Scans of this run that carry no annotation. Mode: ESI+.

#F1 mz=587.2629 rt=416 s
strong (>30%): 587.261
medium (5-30%): 227.127 320.140 321.142 558.014
weak (<5%): 107.086 181.087 207.105 245.149 585.295

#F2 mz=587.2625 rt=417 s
strong (>30%): 320.137 587.261
medium (5-30%): 155.109 227.126 253.144 558.025 569.228 585.338

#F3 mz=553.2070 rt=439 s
strong (>30%): 553.206
medium (5-30%): 333.096 365.143 431.170 550.631 551.639
weak (<5%): 129.072 163.074 366.140 432.175 551.317

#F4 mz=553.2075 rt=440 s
strong (>30%): 553.207
medium (5-30%): 333.095 365.138 431.171 550.630 551.328
weak (<5%): 255.229 432.164 473.351 550.348 551.649

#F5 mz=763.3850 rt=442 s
strong (>30%): 421.235
medium (5-30%): 321.145 365.138 366.139 419.186 420.187 422.238
weak (<5%): 423.242

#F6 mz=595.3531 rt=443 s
strong (>30%): 595.351
medium (5-30%): 365.138 593.356
weak (<5%): 89.060 122.037 133.088 151.114 177.112 227.127 247.206 366.139 407.214 451.232 592.348 593.684

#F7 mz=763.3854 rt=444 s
strong (>30%): 419.186 421.235
medium (5-30%): 283.023 321.148 365.137 366.139 418.264 420.189 422.238 505.345 727.428
weak (<5%): 146.984 153.093 221.055 227.130 247.209 423.243 484.374 727.933 728.434 761.455 761.486

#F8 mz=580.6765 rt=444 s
strong (>30%): 580.675
medium (5-30%): 177.115 365.140
weak (<5%): 121.065 124.083 133.086 144.078 147.081 210.122 271.150 331.173 407.209 451.229 463.259 495.263 496.264 539.293 577.332 577.378 578.342 578.661 579.009

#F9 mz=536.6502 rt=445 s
strong (>30%): 536.648
medium (5-30%): 133.088 177.114 407.211 451.228 495.248 533.349 534.345 534.646 534.974
weak (<5%): 89.060 121.066 125.096 135.119 147.085 195.002 231.134 249.147 343.226 452.239 533.303 534.293

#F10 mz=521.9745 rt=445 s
strong (>30%): 521.974
medium (5-30%): 80.950 89.061 121.064 126.065 133.088 240.114 247.208 359.189 407.204 495.259 496.259 519.340 519.974 520.300

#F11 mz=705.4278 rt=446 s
strong (>30%): 705.427
weak (<5%): 87.045 89.061 133.087 147.081 165.091 166.090 171.106 177.114 199.095 227.128 247.207 291.236 365.137 407.210 451.240 495.257 644.012 702.417 702.920 703.374 703.418

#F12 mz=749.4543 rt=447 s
strong (>30%): 749.452
weak (<5%): 89.062 102.070 121.064 133.087 134.090 147.082 177.115 210.122 227.130 247.203 275.196 291.232 365.140 451.235 495.260 683.403 683.915 691.401 746.438 747.398 747.461

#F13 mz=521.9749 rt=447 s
strong (>30%): 519.333 521.974
medium (5-30%): 89.062 121.101 191.106 485.747 519.397 519.969 520.370

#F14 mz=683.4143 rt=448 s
strong (>30%): 683.414
weak (<5%): 89.062 102.068 121.063 133.088 144.078 147.084 149.097 165.093 177.111 188.101 247.207 291.233 357.198 375.203 407.208 495.266 539.283 680.417 680.906 681.391 681.445

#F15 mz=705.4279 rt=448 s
strong (>30%): 705.426
weak (<5%): 87.045 133.088 144.079 165.091 166.092 177.115 247.209 248.207 437.243 452.232 463.277 495.260 639.388 639.886 640.370 644.019 662.375 701.400 702.415 702.449 703.412

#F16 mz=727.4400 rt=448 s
strong (>30%): 727.439
medium (5-30%): 725.448
weak (<5%): 89.061 133.085 149.092 166.088 177.113 227.131 247.208 248.210 291.236 397.229 407.207 496.263 661.401 662.403 724.429 725.377

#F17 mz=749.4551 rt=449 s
strong (>30%): 359.298 749.452
medium (5-30%): 149.132 209.157 323.279 341.293 360.307 747.435
weak (<5%): 89.062 93.073 121.067 163.151 167.108 169.128 177.167 205.161 249.188 263.199 683.414 683.917 746.419 747.391

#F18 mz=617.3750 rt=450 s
strong (>30%): 540.011 617.372
medium (5-30%): 393.973 413.980 455.990 475.999 477.994 558.019
weak (<5%): 125.991 133.087 177.116 289.948 331.955 333.951 351.963 373.970 395.969 411.985 415.974 457.986 614.366 615.372

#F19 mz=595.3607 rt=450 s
strong (>30%): 595.361
weak (<5%): 89.060 119.087 125.096 127.113 131.082 133.086 144.079 165.093 175.101 177.112 227.211 247.207 291.235 420.256 452.236 527.300 551.219 553.817 592.340 592.851 593.358

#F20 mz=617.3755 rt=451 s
strong (>30%): 540.010 617.374
medium (5-30%): 289.946 331.956 351.963 373.967 393.974 413.981 415.977 455.990 457.989 475.997 477.991 558.021
weak (<5%): 269.941 329.959 349.964 352.948 353.961 371.977 602.033 614.355

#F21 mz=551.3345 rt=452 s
strong (>30%): 551.335
weak (<5%): 97.102 121.064 133.085 144.078 165.095 189.096 201.150 211.096 227.129 291.196 291.233 365.236 407.201 409.223 548.328 548.369 549.334

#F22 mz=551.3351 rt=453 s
strong (>30%): 551.335
medium (5-30%): 548.373 549.331 549.375
weak (<5%): 85.103 125.096 165.089 247.205 393.225 409.217 548.324 548.825

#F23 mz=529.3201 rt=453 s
strong (>30%): 529.319
medium (5-30%): 125.096 127.115 171.101 189.110 227.129 341.306 387.236 526.319 527.297
weak (<5%): 133.087 343.248 371.235 513.360 526.817

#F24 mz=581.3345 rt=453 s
strong (>30%): 393.228 581.334
medium (5-30%): 211.097 371.246 394.234 437.217 579.322
weak (<5%): 125.098 171.103 189.113 193.123 227.130 415.239 438.218

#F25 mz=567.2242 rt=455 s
strong (>30%): 567.224
medium (5-30%): 347.115 445.187 565.349
weak (<5%): 135.115 163.074 233.080 282.282 348.118 446.190 564.322

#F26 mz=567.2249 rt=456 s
strong (>30%): 567.223
medium (5-30%): 233.085 347.113 445.194 564.368 565.334 565.373
weak (<5%): 123.117 139.111 367.214 446.190 565.236

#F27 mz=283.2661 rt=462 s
strong (>30%): 69.071 79.055 81.071 83.087 93.071 95.087 97.066 97.102 107.087 109.102 111.081 121.103 135.119 139.113 149.134 163.150
medium (5-30%): 83.051 123.118 125.097 153.129 177.166 247.244

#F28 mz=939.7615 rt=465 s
strong (>30%): 357.235 639.491 640.497
medium (5-30%): 339.223 345.241 358.242 375.245 641.500

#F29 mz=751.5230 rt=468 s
strong (>30%): 751.524
medium (5-30%): 749.457
weak (<5%): 158.964 227.128 397.233 731.426 748.437

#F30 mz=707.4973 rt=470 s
strong (>30%): 707.496
weak (<5%): 171.104 227.134 419.244 705.415

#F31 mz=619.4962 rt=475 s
strong (>30%): 321.243
medium (5-30%): 322.246

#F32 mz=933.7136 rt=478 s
strong (>30%): 343.226 635.462 636.464
medium (5-30%): 227.130 355.220 373.232 502.269 637.476 931.506
weak (<5%): 501.253 637.341

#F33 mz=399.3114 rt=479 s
strong (>30%): 399.311
medium (5-30%): 311.296 343.227
weak (<5%): 355.221

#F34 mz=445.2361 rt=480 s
strong (>30%): 443.338 445.235
medium (5-30%): 179.069 259.035 315.100 333.114 389.172
weak (<5%): 371.163 390.179

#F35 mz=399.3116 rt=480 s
strong (>30%): 399.312
medium (5-30%): 311.298 343.224

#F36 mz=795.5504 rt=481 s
strong (>30%): 795.551
medium (5-30%): 445.233
weak (<5%): 123.045 343.222 446.243 792.479 793.490

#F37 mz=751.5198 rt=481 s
strong (>30%): 751.523
medium (5-30%): 749.451
weak (<5%): 227.131 343.230 445.237 446.238 733.464 748.437 748.512

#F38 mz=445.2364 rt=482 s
strong (>30%): 443.338 445.236
medium (5-30%): 179.069 259.037 315.099 333.110 389.173
weak (<5%): 287.106 343.169 371.160 390.179

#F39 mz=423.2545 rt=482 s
strong (>30%): 152.996 162.981 180.992
medium (5-30%): 134.986 181.994 199.004
weak (<5%): 182.996

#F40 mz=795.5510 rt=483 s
strong (>30%): 445.238 795.549
medium (5-30%): 125.099 343.229 446.231 453.193 792.488 793.423 793.481

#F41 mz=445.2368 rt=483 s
strong (>30%): 443.338
medium (5-30%): 179.070 259.037 315.100 333.110 389.173 445.236

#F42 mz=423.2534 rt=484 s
strong (>30%): 162.981 180.992
medium (5-30%): 98.976 116.989 134.985 152.996 281.138 335.226 337.209 365.199 366.201 377.235
weak (<5%): 121.102 133.088 144.980 181.996 237.054 355.218

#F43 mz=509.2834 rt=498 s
strong (>30%): 509.282
medium (5-30%): 80.948 142.030 147.118 203.180 453.225 507.329

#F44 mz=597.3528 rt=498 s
strong (>30%): 321.105 597.353
medium (5-30%): 80.949 118.066 124.088 136.078 137.082 186.035 200.041 204.048 239.130 322.106 323.102 380.295 410.305 595.377
weak (<5%): 123.117 150.094 257.151

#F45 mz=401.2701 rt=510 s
strong (>30%): 401.269
medium (5-30%): 113.061 311.300 312.301
weak (<5%): 120.082 125.023 166.086 313.307

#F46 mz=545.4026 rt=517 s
strong (>30%): 545.406
medium (5-30%): 298.350 307.265

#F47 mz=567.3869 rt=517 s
strong (>30%): 567.391
medium (5-30%): 215.124 281.293 282.283 283.286 299.305 300.310 310.315 311.297 325.220 327.342 368.356 564.612 565.288 565.370
weak (<5%): 123.117 565.610

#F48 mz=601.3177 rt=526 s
strong (>30%): 315.102 527.242 601.317
medium (5-30%): 136.078 159.027 179.071 200.958 259.039 316.104 427.357 443.182 445.199 471.176 499.241 500.252 528.248 545.252 546.254 598.363 598.562 599.361 599.467

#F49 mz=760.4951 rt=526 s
strong (>30%): 760.491
medium (5-30%): 377.269 403.289
weak (<5%): 404.295 757.465

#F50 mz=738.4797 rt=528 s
strong (>30%): 738.478
weak (<5%): 89.062 144.080 735.470 735.498 736.466 736.508

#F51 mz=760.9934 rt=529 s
strong (>30%): 760.994
medium (5-30%): 171.099 181.089 223.102 758.472 759.454

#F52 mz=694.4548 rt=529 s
strong (>30%): 694.453
weak (<5%): 87.045 89.060 133.087 144.085 177.114 216.927 227.128 311.295 691.457 692.517

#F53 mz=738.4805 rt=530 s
strong (>30%): 738.480
medium (5-30%): 735.468 735.532 736.524

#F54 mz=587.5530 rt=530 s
strong (>30%): 587.551
medium (5-30%): 311.296 441.323 558.021 585.386
weak (<5%): 229.147 283.119 586.049

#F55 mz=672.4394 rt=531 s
strong (>30%): 672.439
weak (<5%): 211.094 283.263 669.447 670.445

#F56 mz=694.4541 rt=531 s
strong (>30%): 694.451
medium (5-30%): 691.503 692.516
weak (<5%): 133.087 166.092 177.112 193.131 311.296

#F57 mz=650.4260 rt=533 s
strong (>30%): 650.426
medium (5-30%): 647.476
weak (<5%): 89.060 133.088 177.117 531.342 648.432 648.482

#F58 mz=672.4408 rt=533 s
strong (>30%): 672.438
weak (<5%): 133.084 216.923 427.355 670.444

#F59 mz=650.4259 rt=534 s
strong (>30%): 650.425
medium (5-30%): 647.481
weak (<5%): 121.062 144.080 359.209 531.336 647.333 648.395 648.472 648.918

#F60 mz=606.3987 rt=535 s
strong (>30%): 606.398
medium (5-30%): 603.446 604.451
weak (<5%): 166.093 177.112 181.087 195.103 200.951 295.112 333.186 359.218 505.306 603.323 603.559 604.391

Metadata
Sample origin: Homo sapiens
Instrument: maXis
Study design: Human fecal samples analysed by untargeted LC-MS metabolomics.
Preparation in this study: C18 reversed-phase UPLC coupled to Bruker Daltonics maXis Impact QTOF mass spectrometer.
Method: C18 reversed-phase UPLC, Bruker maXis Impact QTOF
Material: feces
Title: ONR - Human- QTOF
Keywords: human, fecal
